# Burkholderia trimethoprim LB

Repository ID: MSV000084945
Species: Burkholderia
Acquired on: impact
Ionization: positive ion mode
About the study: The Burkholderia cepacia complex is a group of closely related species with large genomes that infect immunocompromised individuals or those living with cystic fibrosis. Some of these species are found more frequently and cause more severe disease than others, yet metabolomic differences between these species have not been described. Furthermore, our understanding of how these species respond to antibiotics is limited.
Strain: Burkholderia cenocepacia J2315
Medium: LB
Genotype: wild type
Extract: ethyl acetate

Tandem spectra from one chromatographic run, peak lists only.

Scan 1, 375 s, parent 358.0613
ms2:
- mz: 123.0268
  intensity: 56
- mz: 123.1173
  intensity: 40
- mz: 138.0488
  intensity: 31
- mz: 143.0940
  intensity: 34
- mz: 171.0302
  intensity: 59
- mz: 184.0005
  intensity: 46
- mz: 199.0244
  intensity: 378
- mz: 200.0272
  intensity: 49
- mz: 201.0205
  intensity: 40
- mz: 211.9958
  intensity: 309
- mz: 213.0028
  intensity: 103
- mz: 214.0108
  intensity: 66
- mz: 216.1219
  intensity: 31
- mz: 227.0197
  intensity: 221
- mz: 230.9595
  intensity: 53
- mz: 245.9834
  intensity: 235
- mz: 250.1530
  intensity: 61
- mz: 261.0070
  intensity: 1000
- mz: 262.0092
  intensity: 133
- mz: 263.0028
  intensity: 112

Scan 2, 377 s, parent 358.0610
ms2:
- mz: 123.0263
  intensity: 41
- mz: 123.1163
  intensity: 34
- mz: 124.0334
  intensity: 40
- mz: 171.0295
  intensity: 79
- mz: 184.0016
  intensity: 52
- mz: 185.0067
  intensity: 31
- mz: 199.0239
  intensity: 438
- mz: 200.0282
  intensity: 50
- mz: 211.9955
  intensity: 365
- mz: 213.0021
  intensity: 95
- mz: 214.0108
  intensity: 59
- mz: 217.9903
  intensity: 34
- mz: 227.0201
  intensity: 276
- mz: 228.0233
  intensity: 35
- mz: 230.9600
  intensity: 48
- mz: 245.9840
  intensity: 225
- mz: 250.1537
  intensity: 33
- mz: 261.0070
  intensity: 1000
- mz: 262.0089
  intensity: 100
- mz: 263.0038
  intensity: 112

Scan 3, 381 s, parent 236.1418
ms2:
- mz: 96.0218
  intensity: 56
- mz: 123.1166
  intensity: 42
- mz: 124.1121
  intensity: 47
- mz: 136.0520
  intensity: 458
- mz: 138.0494
  intensity: 112
- mz: 142.1227
  intensity: 1000
- mz: 143.1266
  intensity: 59
- mz: 236.1409
  intensity: 803

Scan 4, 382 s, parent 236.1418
ms2:
- mz: 96.0210
  intensity: 44
- mz: 136.0521
  intensity: 519
- mz: 138.0494
  intensity: 127
- mz: 142.1227
  intensity: 1000
- mz: 143.1254
  intensity: 78
- mz: 236.1405
  intensity: 834

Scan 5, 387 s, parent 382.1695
ms2:
- mz: 70.0643
  intensity: 84
- mz: 85.0641
  intensity: 65
- mz: 149.0726
  intensity: 83
- mz: 172.1325
  intensity: 97
- mz: 187.0220
  intensity: 96
- mz: 215.0158
  intensity: 206
- mz: 233.0264
  intensity: 66
- mz: 255.1138
  intensity: 281
- mz: 299.0746
  intensity: 100
- mz: 317.0836
  intensity: 121
- mz: 335.0897
  intensity: 208
- mz: 382.1677
  intensity: 1000

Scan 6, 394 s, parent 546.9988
ms2:
- mz: 184.9965
  intensity: 34
- mz: 231.9919
  intensity: 249
- mz: 274.0031
  intensity: 1000
- mz: 275.0058
  intensity: 100
- mz: 276.0004
  intensity: 91

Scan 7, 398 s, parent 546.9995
ms2:
- mz: 184.9958
  intensity: 33
- mz: 198.0036
  intensity: 36
- mz: 227.0062
  intensity: 37
- mz: 231.9914
  intensity: 244
- mz: 274.0027
  intensity: 1000
- mz: 275.0057
  intensity: 127
- mz: 275.9990
  intensity: 92

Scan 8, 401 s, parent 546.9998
ms2:
- mz: 184.9951
  intensity: 40
- mz: 231.9914
  intensity: 227
- mz: 232.9937
  intensity: 35
- mz: 274.0019
  intensity: 1000
- mz: 275.0045
  intensity: 119
- mz: 275.9980
  intensity: 100

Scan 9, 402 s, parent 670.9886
ms2:
- mz: 282.9892
  intensity: 854
- mz: 283.9942
  intensity: 174
- mz: 284.9872
  intensity: 88
- mz: 346.9869
  intensity: 1000
- mz: 347.9905
  intensity: 128
- mz: 348.1900
  intensity: 41
- mz: 348.9837
  intensity: 105
- mz: 376.2230
  intensity: 36
- mz: 473.2753
  intensity: 53

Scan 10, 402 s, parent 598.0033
ms2:
- mz: 199.0243
  intensity: 93
- mz: 227.0183
  intensity: 104
- mz: 245.9828
  intensity: 35
- mz: 255.9920
  intensity: 217
- mz: 261.0070
  intensity: 1000
- mz: 262.0091
  intensity: 109
- mz: 263.0027
  intensity: 97
- mz: 274.0022
  intensity: 380
- mz: 275.0056
  intensity: 46
- mz: 464.2176
  intensity: 44

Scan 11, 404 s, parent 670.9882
ms2:
- mz: 217.1355
  intensity: 34
- mz: 282.9895
  intensity: 830
- mz: 283.9953
  intensity: 210
- mz: 284.9859
  intensity: 62
- mz: 346.9870
  intensity: 1000
- mz: 347.9889
  intensity: 140
- mz: 348.1895
  intensity: 64
- mz: 348.9823
  intensity: 150
- mz: 473.2746
  intensity: 88

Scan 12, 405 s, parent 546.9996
ms2:
- mz: 184.9963
  intensity: 35
- mz: 198.0038
  intensity: 34
- mz: 227.0072
  intensity: 33
- mz: 231.9920
  intensity: 294
- mz: 232.9939
  intensity: 31
- mz: 274.0025
  intensity: 1000
- mz: 275.0055
  intensity: 114
- mz: 275.9989
  intensity: 93

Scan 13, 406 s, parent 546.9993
ms2:
- mz: 184.9964
  intensity: 39
- mz: 198.0047
  intensity: 45
- mz: 227.0072
  intensity: 39
- mz: 231.9922
  intensity: 336
- mz: 232.9943
  intensity: 34
- mz: 233.9882
  intensity: 36
- mz: 274.0026
  intensity: 1000
- mz: 275.0056
  intensity: 114
- mz: 275.9992
  intensity: 96

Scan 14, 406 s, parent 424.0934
ms2:
- mz: 164.0932
  intensity: 1000
- mz: 165.0952
  intensity: 75
- mz: 199.0245
  intensity: 131
- mz: 211.9962
  intensity: 53
- mz: 227.0194
  intensity: 78
- mz: 245.9841
  intensity: 49
- mz: 261.0080
  intensity: 193
- mz: 424.0945
  intensity: 69

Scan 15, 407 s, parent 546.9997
ms2:
- mz: 227.0076
  intensity: 32
- mz: 231.9918
  intensity: 236
- mz: 274.0021
  intensity: 1000
- mz: 275.0050
  intensity: 112
- mz: 275.9991
  intensity: 86

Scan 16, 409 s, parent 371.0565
ms2:
- mz: 259.0539
  intensity: 38
- mz: 289.0117
  intensity: 53
- mz: 290.0161
  intensity: 49
- mz: 291.0248
  intensity: 151
- mz: 295.0032
  intensity: 59
- mz: 305.0408
  intensity: 93
- mz: 309.0349
  intensity: 46
- mz: 322.9968
  intensity: 413
- mz: 323.9995
  intensity: 69
- mz: 324.9923
  intensity: 56
- mz: 339.0273
  intensity: 96
- mz: 353.0445
  intensity: 105
- mz: 356.0322
  intensity: 134
- mz: 371.0541
  intensity: 1000

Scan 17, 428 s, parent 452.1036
ms2:
- mz: 123.0263
  intensity: 47
- mz: 171.0303
  intensity: 89
- mz: 192.1019
  intensity: 1000
- mz: 193.1046
  intensity: 105
- mz: 199.0242
  intensity: 634
- mz: 211.9956
  intensity: 352
- mz: 213.0024
  intensity: 106
- mz: 214.0116
  intensity: 101
- mz: 227.0193
  intensity: 466
- mz: 245.9829
  intensity: 284
- mz: 261.0074
  intensity: 606
- mz: 262.0088
  intensity: 71
- mz: 452.1016
  intensity: 958

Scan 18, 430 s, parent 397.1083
ms2:
- mz: 137.1073
  intensity: 1000
- mz: 138.1108
  intensity: 70
- mz: 199.0249
  intensity: 274
- mz: 211.9958
  intensity: 197
- mz: 213.0039
  intensity: 68
- mz: 227.0194
  intensity: 229
- mz: 245.9842
  intensity: 134
- mz: 261.0067
  intensity: 443
- mz: 262.0102
  intensity: 55
- mz: 397.1076
  intensity: 692

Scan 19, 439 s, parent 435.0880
ms2:
- mz: 118.0657
  intensity: 108
- mz: 157.0766
  intensity: 83
- mz: 158.0597
  intensity: 50
- mz: 171.0306
  intensity: 49
- mz: 175.0863
  intensity: 498
- mz: 199.0248
  intensity: 386
- mz: 200.0288
  intensity: 46
- mz: 211.9965
  intensity: 269
- mz: 213.0020
  intensity: 86
- mz: 227.0196
  intensity: 282
- mz: 245.9838
  intensity: 157
- mz: 261.0078
  intensity: 1000
- mz: 262.0102
  intensity: 122
- mz: 263.0053
  intensity: 58
- mz: 435.0885
  intensity: 61

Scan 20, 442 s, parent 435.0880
ms2:
- mz: 118.0648
  intensity: 112
- mz: 123.0263
  intensity: 42
- mz: 130.0657
  intensity: 35
- mz: 157.0753
  intensity: 83
- mz: 158.0604
  intensity: 41
- mz: 171.0294
  intensity: 43
- mz: 175.0865
  intensity: 465
- mz: 176.0882
  intensity: 37
- mz: 199.0242
  intensity: 443
- mz: 200.0269
  intensity: 34
- mz: 211.9958
  intensity: 227
- mz: 213.0028
  intensity: 63
- mz: 214.0108
  intensity: 47
- mz: 227.0194
  intensity: 263
- mz: 245.9833
  intensity: 161
- mz: 261.0073
  intensity: 1000
- mz: 262.0093
  intensity: 113
- mz: 263.0020
  intensity: 67
- mz: 435.0858
  intensity: 65

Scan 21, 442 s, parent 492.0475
ms2:
- mz: 168.0223
  intensity: 49
- mz: 181.0316
  intensity: 112
- mz: 199.0242
  intensity: 267
- mz: 211.9953
  intensity: 83
- mz: 215.0200
  intensity: 320
- mz: 227.0191
  intensity: 215
- mz: 245.9823
  intensity: 87
- mz: 261.0073
  intensity: 1000
- mz: 262.0132
  intensity: 93
- mz: 263.0031
  intensity: 94
- mz: 492.0472
  intensity: 63

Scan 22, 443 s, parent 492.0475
ms2:
- mz: 167.0168
  intensity: 52
- mz: 181.0318
  intensity: 141
- mz: 199.0246
  intensity: 357
- mz: 211.9969
  intensity: 114
- mz: 213.0042
  intensity: 63
- mz: 215.0199
  intensity: 350
- mz: 227.0209
  intensity: 215
- mz: 245.9858
  intensity: 90
- mz: 261.0078
  intensity: 1000
- mz: 262.0115
  intensity: 114
- mz: 263.0033
  intensity: 111
- mz: 492.0446
  intensity: 76

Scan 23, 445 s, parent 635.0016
ms2:
- mz: 261.0084
  intensity: 32
- mz: 328.9947
  intensity: 1000
- mz: 329.9973
  intensity: 127
- mz: 330.9913
  intensity: 116
- mz: 347.0054
  intensity: 33

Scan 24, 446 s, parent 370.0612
ms2:
- mz: 123.0263
  intensity: 38
- mz: 171.0301
  intensity: 64
- mz: 184.0011
  intensity: 39
- mz: 192.0477
  intensity: 66
- mz: 193.0548
  intensity: 58
- mz: 199.0247
  intensity: 383
- mz: 200.0267
  intensity: 43
- mz: 211.9958
  intensity: 222
- mz: 213.0019
  intensity: 92
- mz: 214.0115
  intensity: 48
- mz: 227.0197
  intensity: 211
- mz: 238.0377
  intensity: 31
- mz: 240.0507
  intensity: 65
- mz: 245.9838
  intensity: 168
- mz: 261.0073
  intensity: 1000
- mz: 262.0110
  intensity: 103
- mz: 263.0041
  intensity: 108
- mz: 322.9971
  intensity: 82
- mz: 323.0850
  intensity: 37
- mz: 353.0458
  intensity: 44

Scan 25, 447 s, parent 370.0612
ms2:
- mz: 123.0261
  intensity: 33
- mz: 124.0336
  intensity: 31
- mz: 146.0606
  intensity: 38
- mz: 171.0301
  intensity: 63
- mz: 178.0319
  intensity: 39
- mz: 184.0009
  intensity: 47
- mz: 192.0487
  intensity: 85
- mz: 193.0556
  intensity: 90
- mz: 199.0250
  intensity: 384
- mz: 200.0279
  intensity: 40
- mz: 211.9963
  intensity: 234
- mz: 213.0020
  intensity: 71
- mz: 214.0118
  intensity: 36
- mz: 227.0197
  intensity: 203
- mz: 230.9608
  intensity: 41
- mz: 238.0354
  intensity: 49
- mz: 240.0518
  intensity: 123
- mz: 245.9838
  intensity: 173
- mz: 261.0075
  intensity: 1000
- mz: 262.0099
  intensity: 115
- mz: 263.0039
  intensity: 92
- mz: 322.9984
  intensity: 31
- mz: 323.0862
  intensity: 50

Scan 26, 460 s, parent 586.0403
ms2:
- mz: 211.0872
  intensity: 52
- mz: 245.0362
  intensity: 100
- mz: 262.0401
  intensity: 75
- mz: 265.0085
  intensity: 159
- mz: 277.0085
  intensity: 151
- mz: 280.0323
  intensity: 551
- mz: 281.0356
  intensity: 91
- mz: 292.0323
  intensity: 1000
- mz: 293.0339
  intensity: 135
- mz: 294.0286
  intensity: 63
- mz: 310.0429
  intensity: 212

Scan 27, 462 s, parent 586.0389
ms2:
- mz: 245.0372
  intensity: 100
- mz: 247.0522
  intensity: 55
- mz: 262.0415
  intensity: 74
- mz: 265.0102
  intensity: 112
- mz: 277.0092
  intensity: 117
- mz: 280.0321
  intensity: 557
- mz: 281.0337
  intensity: 69
- mz: 292.0325
  intensity: 1000
- mz: 293.0349
  intensity: 123
- mz: 294.0277
  intensity: 72
- mz: 310.0425
  intensity: 235

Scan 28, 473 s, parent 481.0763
ms2:
- mz: 130.0649
  intensity: 61
- mz: 144.0434
  intensity: 81
- mz: 199.0253
  intensity: 43
- mz: 201.0641
  intensity: 108
- mz: 214.0715
  intensity: 54
- mz: 227.0197
  intensity: 56
- mz: 228.0893
  intensity: 73
- mz: 245.0367
  intensity: 156
- mz: 246.0439
  intensity: 193
- mz: 248.0588
  intensity: 95
- mz: 258.0442
  intensity: 216
- mz: 259.0507
  intensity: 147
- mz: 261.0069
  intensity: 66
- mz: 276.0005
  intensity: 177
- mz: 277.0097
  intensity: 706
- mz: 278.0121
  intensity: 199
- mz: 280.0329
  intensity: 58
- mz: 292.0324
  intensity: 1000
- mz: 293.0351
  intensity: 170
- mz: 294.0288
  intensity: 85
- mz: 481.0767
  intensity: 172

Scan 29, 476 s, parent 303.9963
ms2:
- mz: 179.9929
  intensity: 36
- mz: 192.0479
  intensity: 35
- mz: 203.0023
  intensity: 44
- mz: 207.9883
  intensity: 130
- mz: 208.9964
  intensity: 147
- mz: 222.0055
  intensity: 57
- mz: 230.9970
  intensity: 62
- mz: 239.9595
  intensity: 65
- mz: 240.9675
  intensity: 99
- mz: 241.9754
  intensity: 172
- mz: 243.9680
  intensity: 56
- mz: 255.9916
  intensity: 99
- mz: 256.9983
  intensity: 194
- mz: 258.9926
  intensity: 60
- mz: 271.0149
  intensity: 59
- mz: 273.9480
  intensity: 235
- mz: 274.9510
  intensity: 49
- mz: 286.9868
  intensity: 89
- mz: 288.9706
  intensity: 94
- mz: 303.9949
  intensity: 1000

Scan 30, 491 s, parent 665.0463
ms2:
- mz: 274.0768
  intensity: 35
- mz: 293.0415
  intensity: 37
- mz: 307.0569
  intensity: 62
- mz: 308.0644
  intensity: 136
- mz: 355.0600
  intensity: 1000
- mz: 356.0625
  intensity: 176
- mz: 357.0566
  intensity: 128
